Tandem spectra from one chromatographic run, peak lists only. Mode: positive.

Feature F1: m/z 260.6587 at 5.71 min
97.0705/6
105.0755/7
107.0857/7
108.0160/12
109.1001/8
119.0914/10
121.1100/5
126.0250/100
128.0210/9
131.0901/8
133.1049/89
134.1080/15
135.1186/6
142.0760/4
147.1201/13
157.1028/7
159.0830/5
159.1097/5
159.1268/7
161.0983/14
161.1317/13
169.1009/5
170.1068/4
171.1250/4
173.0986/20
174.1063/6
175.1107/20
177.1254/5
183.1202/10
190.9671/10
192.9521/6
201.1301/6
213.1283/10
214.1364/4
241.1934/5
255.1643/6

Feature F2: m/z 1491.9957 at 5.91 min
496.3378/67
497.3416/13
599.4385/4
991.6737/100
992.6772/58
993.6768/19
994.6809/4

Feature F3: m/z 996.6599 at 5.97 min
104.1101/8
184.0750/32
185.0789/3
478.3264/6
496.3378/100
497.3423/33
498.3448/6

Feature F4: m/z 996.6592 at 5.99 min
104.1096/8
184.0753/29
465.2991/5
478.3329/4
496.3378/100
497.3412/33
498.3455/6

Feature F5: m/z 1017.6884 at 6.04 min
104.1107/19
184.0750/44
478.3271/4
496.3381/79
497.3416/20
498.3430/4
504.3423/5
518.3187/4
522.3534/100
523.3568/25
524.3571/4
1017.6883/13

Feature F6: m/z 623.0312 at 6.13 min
125.9915/5
184.0760/36
204.9782/6
268.9944/4
269.9431/7
287.9474/7
289.9346/9
290.9356/4
291.9395/5
311.9568/4
329.9564/8
331.9597/11
333.9467/7
351.9563/10
352.9539/6
353.9501/6
354.9405/4
373.9555/8
393.9702/27
394.9760/4
395.9598/4
411.9745/6
413.9775/20
415.9749/16
416.9604/6
455.9842/16
457.9845/9
475.9904/24
477.0027/4
477.9894/37
495.9973/4
540.0055/99
541.0165/9
558.0082/25
559.0287/5
623.0310/100

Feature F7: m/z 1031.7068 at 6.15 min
104.1114/44
105.1088/6
184.0754/84
459.2482/8
473.2038/3
473.2672/7
485.2300/3
493.3492/4
496.3274/8
504.3345/8
506.3205/4
508.3701/9
509.3864/4
510.3536/100
511.3565/25
512.3350/3
512.3636/3
518.3275/8
519.3203/3
520.3413/5
521.3306/3
522.2390/3
522.3582/73
523.2567/5
523.3559/37
524.3206/3
524.3620/4
530.3740/3
531.2722/5
532.3379/41
533.3428/17
534.3447/4
544.3359/8
545.3196/4
1031.7050/10

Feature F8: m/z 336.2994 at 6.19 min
117.0734/3
119.0885/3
124.0298/3
126.0653/16
133.0928/7
139.0787/11
140.0737/5
184.0263/3
184.0735/7
216.9874/3
238.2556/3
252.2676/3
266.2837/8
267.1917/4
275.0287/3
279.1600/3
308.3082/13
336.2981/100

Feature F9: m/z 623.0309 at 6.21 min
125.9899/4
184.0742/23
204.9738/4
247.9325/4
269.9331/7
274.9290/3
289.9484/11
290.9254/4
291.9381/10
292.9140/4
311.9341/4
329.9497/5
331.9516/12
333.9501/6
351.9618/10
352.9382/6
353.9519/5
371.9733/5
373.9696/4
393.9693/27
395.9673/5
398.9547/4
413.9762/19
415.9740/13
416.9563/3
455.9920/22
457.9827/5
475.9958/21
477.9920/42
478.9886/5
540.0071/100
541.0065/13
558.0178/34
558.9949/5
602.0356/4
623.0328/84

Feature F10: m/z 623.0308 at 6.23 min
184.0765/31
185.0816/4
248.9784/4
274.9363/4
287.9531/7
289.9473/7
290.9297/4
291.9387/5
313.2713/5
329.9644/6
331.9518/12
333.9594/5
341.3079/4
349.9687/5
351.9616/9
352.9334/4
353.9469/4
373.9561/4
393.9276/4
393.9718/20
394.9626/5
395.9631/6
411.9843/4
413.9689/12
415.9724/14
455.9886/24
457.9870/11
475.9960/26
477.9896/42
478.9841/5
540.0054/100
540.9998/10
557.9478/7
558.0175/37
559.0180/7
623.0340/99

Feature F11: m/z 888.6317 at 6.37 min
216.0636/6
310.3098/7
341.3036/100
342.3060/22
421.2686/8
464.3109/20
465.3156/6
482.3223/62
483.3247/15

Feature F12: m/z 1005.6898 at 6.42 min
104.1100/11
184.0746/29
506.3582/5
524.3683/100
525.3707/29
526.3742/6

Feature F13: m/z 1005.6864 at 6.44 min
104.1106/16
184.0749/33
506.3583/6
524.3677/100
525.3710/29
526.3758/5
546.3564/4

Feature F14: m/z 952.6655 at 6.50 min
104.1099/22
184.0740/8
487.2793/41
488.2794/13
546.3516/100
547.3544/27
548.3610/6

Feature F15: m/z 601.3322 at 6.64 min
95.0858/4
98.9862/6
104.1155/6
107.0936/5
123.0855/4
123.1225/5
125.0050/8
143.0837/4
148.0130/5
155.0124/23
156.0224/4
184.0753/36
185.0773/4
199.0185/6
205.0726/4
217.0329/6
218.0416/4
231.1787/4
243.0376/6
261.0418/5
261.0982/23
262.0823/4
267.2133/4
327.7303/4
341.2146/4
341.3033/100
342.2988/21
343.3131/5
351.2296/4
359.2260/5
473.2826/6
474.3069/4
487.2678/8
495.2505/4
553.2562/11
577.2559/4

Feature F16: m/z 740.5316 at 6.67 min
95.0751/7
95.0925/12
105.0750/7
109.1046/11
119.0861/8
121.1072/7
131.0888/13
133.1034/7
143.0875/8
149.1327/10
184.0739/86
185.0549/6
203.1797/21
239.2355/12
257.2385/7
269.2277/12
282.2636/6
298.1665/6
313.1608/6
313.2722/100
314.2653/21
315.2141/6
321.2346/9
330.2882/22
337.2775/6
341.3102/6
367.2539/7
367.2844/13
383.2199/6
560.3394/8
599.3802/8
599.5051/99
600.4963/40
601.3984/7
601.4803/7
601.5206/8

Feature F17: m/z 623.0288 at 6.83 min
165.0953/30
168.0061/5
182.9779/4
184.0749/51
245.9396/5
247.9322/6
269.9435/4
274.9269/4
287.9432/5
289.9456/9
291.9350/6
311.9463/5
329.9561/7
331.9025/5
331.9549/17
333.9542/5
342.3063/4
351.9591/14
353.9550/7
393.9714/26
394.9740/5
395.9705/4
411.9878/4
413.9792/9
415.9823/11
455.9830/25
457.9853/9
475.9915/30
477.0031/5
477.9875/46
478.9887/9
540.0069/100
541.0114/16
558.0170/40
559.0226/7
623.0327/81

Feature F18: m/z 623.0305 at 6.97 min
125.9937/5
168.0017/4
184.0758/23
204.9771/7
245.9368/4
269.9375/10
287.9519/7
289.9051/5
289.9460/5
291.9300/5
311.9479/5
331.9528/10
349.9672/4
351.9596/5
353.9515/6
373.9719/10
391.9758/5
393.9618/23
395.9570/5
411.9802/7
413.9694/15
415.9693/13
416.9568/6
455.9889/23
457.9806/8
475.9944/25
477.8900/6
477.9859/37
478.9768/6
539.9280/12
540.0043/100
541.0071/10
542.0154/4
558.0139/35
559.0295/5
623.0280/87

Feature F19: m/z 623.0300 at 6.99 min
184.0749/16
245.9337/4
287.9503/7
289.9459/7
290.9245/4
291.9391/7
292.9276/5
309.9538/5
329.9543/7
331.9596/10
341.3053/5
351.9622/13
353.9564/6
354.9379/4
373.9599/5
393.9279/4
393.9726/25
394.9666/4
395.9638/6
413.9749/19
414.9767/4
415.9740/14
416.9669/6
455.9865/26
457.9834/7
475.9961/22
477.9167/4
477.9856/42
478.9697/6
494.0078/4
539.8774/4
540.0081/100
541.0109/18
558.0167/36
602.0029/5
623.0327/90

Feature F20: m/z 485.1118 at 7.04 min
105.0783/5
125.0030/9
142.1297/5
147.0818/6
184.0737/70
185.0837/8
223.0625/10
224.0660/11
225.0401/21
226.0413/20
227.0424/32
229.0315/5
269.0006/5
284.9987/5
298.9890/5
299.0501/10
300.0715/8
301.0263/9
301.0602/29
302.0630/16
310.2969/7
338.2227/5
341.2541/5
341.3064/19
342.3115/7
357.0675/6
359.0683/5
361.9908/5
373.1227/5
433.0849/4
450.3383/7
482.3450/5
482.4105/14
483.3707/6
483.4076/6
485.1153/100

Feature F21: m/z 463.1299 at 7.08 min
95.0888/6
102.0644/7
109.1053/12
125.0036/6
126.0280/10
132.9919/6
136.9298/7
153.0493/7
154.0145/8
161.1333/10
167.0587/8
173.1344/7
182.1289/8
184.0742/100
185.0842/7
215.1838/12
223.0693/31
225.0447/93
226.0328/13
227.0402/12
281.0181/8
281.0586/9
283.0347/8
285.0112/13
298.9491/7
299.0633/58
300.0272/10
300.0678/13
302.0623/7
339.2654/9
341.3024/7
357.0619/9
419.2239/6
430.3819/15
431.3785/8
461.3949/13

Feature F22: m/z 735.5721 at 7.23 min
184.0747/96
185.0784/13
186.0789/3
379.2801/100
380.2845/24
381.2864/3

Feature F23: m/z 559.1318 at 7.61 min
184.0720/5
223.0656/11
224.0682/5
224.9962/1
225.0447/13
226.0443/4
227.0441/5
228.0351/1
264.2699/2
268.0035/2
270.9756/2
283.0261/2
285.0143/4
285.9775/2
286.0109/3
286.9722/3
287.0032/4
288.0147/2
299.0585/7
300.0229/3
300.0723/3
301.0569/7
302.0547/3
303.0154/2
303.0509/3
305.0125/1
355.0502/2
356.0782/3
357.0634/7
358.0305/2
358.0676/4
359.0334/1
359.0648/1
360.0351/1
375.0740/2
559.1294/100

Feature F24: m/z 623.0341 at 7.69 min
125.9922/7
184.0764/12
204.9774/6
227.9261/5
247.9288/5
248.9819/7
265.9363/6
269.9437/5
287.9498/8
291.9348/7
292.9252/5
309.9507/5
311.9506/5
329.9504/5
331.9561/17
351.9542/12
371.9634/6
373.9608/9
393.9693/24
394.9680/5
395.9631/7
411.9904/4
413.9753/18
415.9655/15
455.9873/29
457.9908/7
475.9952/25
476.9797/4
477.9906/50
478.9819/7
539.8666/7
540.0045/100
541.0067/10
558.0258/30
559.0262/6
623.0287/72

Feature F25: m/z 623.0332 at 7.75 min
125.9819/5
184.0722/11
248.9906/5
269.9379/5
270.0055/5
274.9329/6
289.9367/9
290.9258/7
291.9458/7
292.0059/5
329.9648/9
331.9530/16
336.9604/6
351.9594/9
353.9607/7
373.9524/7
391.9704/7
393.9337/11
393.9761/22
395.9850/5
411.9919/5
413.9737/18
415.9236/5
415.9677/18
455.9778/29
457.9625/5
475.9993/22
477.9912/57
478.9806/11
540.0044/100
541.0130/10
542.0203/6
558.0154/37
559.0243/6
602.0236/5
623.0310/98

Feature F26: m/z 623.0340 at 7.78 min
125.9960/6
184.0758/6
267.9184/5
267.9414/5
289.9461/5
290.9232/6
291.9367/8
309.9328/4
329.9643/6
331.9503/17
332.9364/7
333.9514/6
351.9557/8
353.9545/8
371.9639/5
391.9791/8
393.9703/33
395.9606/4
411.9789/8
413.9766/15
415.9706/25
416.9624/5
455.9908/13
456.9737/5
457.9800/13
475.9994/32
477.9298/7
477.9907/46
478.9980/6
539.8892/7
540.0039/95
540.9556/4
541.0034/17
558.0187/38
560.0117/4
623.0346/100

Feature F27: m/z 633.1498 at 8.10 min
167.0548/2
169.0536/1
223.0659/5
224.0414/1
224.0652/2
225.0422/3
225.0667/2
226.0168/1
226.0442/1
227.0448/2
228.0407/2
283.0009/1
284.0457/1
284.9949/2
286.0110/2
286.9935/2
287.0174/2
288.0109/2
299.0590/5
300.0540/2
301.0568/7
302.0378/1
304.0157/1
305.0194/2
307.0149/1
355.0237/1
355.0680/4
356.0694/6
357.0703/8
358.0766/2
359.0122/1
359.0594/2
360.0306/2
361.0261/3
373.0849/2
633.1463/100

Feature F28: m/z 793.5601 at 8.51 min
146.9841/4
184.0749/100
185.0798/7
621.4888/6
651.5345/24
652.4863/4
652.5368/11
735.4568/4
745.4793/6
746.4708/3
782.5653/7
783.5643/3

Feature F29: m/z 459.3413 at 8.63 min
120.0749/4
184.0690/4
292.1525/4
457.3044/4
459.3433/100

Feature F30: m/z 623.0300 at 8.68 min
125.9974/11
204.9756/6
245.9350/6
247.9341/8
248.9741/6
274.9297/10
290.9240/10
291.9416/7
311.2778/6
329.9631/6
331.9480/14
349.9459/5
351.9614/21
352.9377/6
353.9491/6
371.9684/5
373.9724/8
393.9652/28
394.9742/5
395.9720/8
413.9787/20
415.9629/16
416.9408/6
455.9766/22
456.9919/6
475.9927/33
477.9793/33
493.9839/5
496.0059/5
539.9028/8
540.0023/100
541.0135/17
558.0134/31
559.0288/6
621.4421/5
623.0356/97

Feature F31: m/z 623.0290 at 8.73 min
125.9927/8
185.9533/5
204.9794/9
267.9404/6
269.9340/7
274.8989/5
287.9475/5
288.9327/8
289.9510/9
290.9285/8
291.9399/9
292.9287/5
309.9519/9
311.9514/7
331.9503/22
333.9530/7
349.9691/7
351.9599/10
353.9591/8
371.9681/5
373.9552/9
393.9661/23
395.9601/9
413.9758/16
415.9751/20
455.9881/27
456.9806/7
457.9738/10
475.9873/28
477.9870/31
478.9896/6
493.9788/5
540.0045/96
541.0046/10
558.0199/38
623.0349/100

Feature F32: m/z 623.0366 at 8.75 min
146.0079/7
182.9726/5
204.9714/7
212.9141/5
250.9035/5
264.2269/7
285.9556/5
289.8943/6
309.9470/6
311.9552/6
331.9551/12
350.9432/5
351.9462/6
352.9420/6
373.9548/6
392.0309/7
393.9319/12
393.9759/29
395.9367/6
395.9754/7
413.9798/16
415.9706/21
455.9808/17
457.9858/13
475.9867/31
477.8836/7
477.9895/44
478.9789/6
539.8389/5
539.8853/6
539.9194/12
540.0038/100
541.0045/14
557.9391/6
558.0145/34
623.0355/94

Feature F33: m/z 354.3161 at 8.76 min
137.0862/3
144.0849/7
156.0908/3
354.3116/100

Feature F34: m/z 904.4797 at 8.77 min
146.9894/6
184.0751/18
303.9863/3
305.9012/5
305.9827/100
306.9805/24
307.9742/5
823.6483/5
904.4790/11

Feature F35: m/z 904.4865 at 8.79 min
146.9792/8
184.0576/12
184.0841/23
230.0302/4
248.9250/4
282.9926/5
283.0206/7
286.9936/4
303.9800/6
305.9783/100
306.9809/14
307.9913/7
313.2784/8
443.2491/5
455.3363/6
459.3846/4
523.2685/4
526.1568/4
573.9415/4
597.5004/4
601.2550/4
602.2352/4
602.5214/5
604.2676/4
619.4486/6
623.5076/4
745.4464/5
822.5745/4
822.6215/6
822.6629/4
902.4958/4

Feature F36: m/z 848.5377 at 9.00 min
134.9978/6
146.9852/100
164.9941/9
184.0017/6
184.0776/93
294.9223/5
465.2318/7
575.3973/6
575.4908/14
576.5097/16
578.4221/6
597.3272/8
597.4875/46
598.2939/7
598.4967/33
599.5154/13
663.4583/12
664.4841/6
664.5187/6
665.4921/8
667.4196/6
721.2859/6
721.3367/9
721.4807/59
722.4124/6
722.4765/30
723.4548/7
780.3625/10
780.4590/13
780.5510/81
781.5389/45
782.5288/12
783.5386/6
783.5737/6
787.4831/12
845.7378/6

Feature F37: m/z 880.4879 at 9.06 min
95.0919/3
146.9817/8
184.0714/7
200.9533/3
264.2776/6
286.9690/3
289.9904/4
303.9768/7
305.9777/100
306.9884/17
307.9872/6
437.1777/3
528.2479/3
575.4984/4
754.5402/3
812.4540/9
812.5103/12
813.4606/3
813.5195/12
877.7347/4
880.4885/12

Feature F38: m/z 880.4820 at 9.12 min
104.1104/4
146.9841/4
184.0751/7
184.8960/3
225.9908/3
246.9105/4
264.2679/7
289.9712/3
303.9649/3
303.9938/4
305.9832/100
306.9440/5
306.9815/22
307.9831/5
575.4677/4
780.5643/5
812.5183/16
813.5394/4
814.4178/3
880.4849/15

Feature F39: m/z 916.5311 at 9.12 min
146.9833/63
147.9774/10
165.0017/7
184.0726/8
188.0179/6
202.2248/5
382.2596/6
465.2502/7
575.5059/16
576.4974/12
597.4100/6
597.4714/43
598.4792/21
599.5140/9
648.4973/6
721.4796/60
722.4724/19
722.5078/16
723.4327/11
780.3925/10
780.5503/100
781.5425/43
782.4466/6
782.5623/27
783.5644/10
811.5669/7
913.6685/13
914.7076/11

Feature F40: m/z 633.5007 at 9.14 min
147.1199/4
167.0697/3
184.0752/5
196.9142/3
230.0987/3
236.1572/3
237.1518/4
251.1579/3
313.2677/9
319.2081/4
321.2444/6
336.3084/3
354.2730/3
363.2401/3
377.2698/6
531.4256/3
630.5135/3
631.4532/5
631.4991/13
633.4996/100

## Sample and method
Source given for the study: animalia
Acquired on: maXis
Preparation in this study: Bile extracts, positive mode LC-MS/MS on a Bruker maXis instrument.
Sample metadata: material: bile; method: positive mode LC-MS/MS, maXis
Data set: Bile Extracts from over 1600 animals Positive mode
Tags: Bile Acids, Animals, Bile Salts
